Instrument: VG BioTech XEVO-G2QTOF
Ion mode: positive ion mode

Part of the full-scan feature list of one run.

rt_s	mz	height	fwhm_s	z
45	655.860	5.9e2	2	-
45	315.953	4.7e2	3	-
45	697.876	4.3e2	1	-
46	610.888	1.1e3	3	-
46	611.885	1.1e3	3	-
46	82.013	9.7e2	4	-
46	654.864	8.4e2	2	-
46	451.902	7.4e2	3	-
46	66.018	7.3e2	3	-
46	413.923	6.2e2	2	-
46	538.886	4.9e2	2	1
46	854.837	4.2e2	1	-
46	526.901	1.3e3	4	1
46	87.993	1.1e3	4	-
46	243.997	9.3e2	4	-
46	288.956	9.0e2	2	-
46	240.953	7.0e2	3	-
46	428.896	4.9e2	3	-
46	755.854	4.4e2	2	-
46	770.858	4.1e2	1	-
46	414.922	4.1e2	3	-
46	220.981	1.2e3	2	-
46	452.901	1.0e3	3	-
46	656.860	8.3e2	2	1
46	185.960	7.8e2	3	-
46	287.959	7.0e2	4	-
46	297.944	5.2e2	3	-
46	83.015	4.2e2	1	-
46	427.901	4.2e2	1	-
46	451.914	4.2e2	1	-
46	266.016	4.1e2	4	-
46	298.939	5.5e2	3	-
46	696.873	4.7e2	2	-
46	66.021	4.6e2	1	-
46	254.942	4.2e2	1	-
46	204.969	1.0e3	3	-
46	470.912	7.1e2	3	-
46	754.863	6.8e2	3	1
46	356.934	6.7e2	2	-
46	655.863	6.6e2	1	-
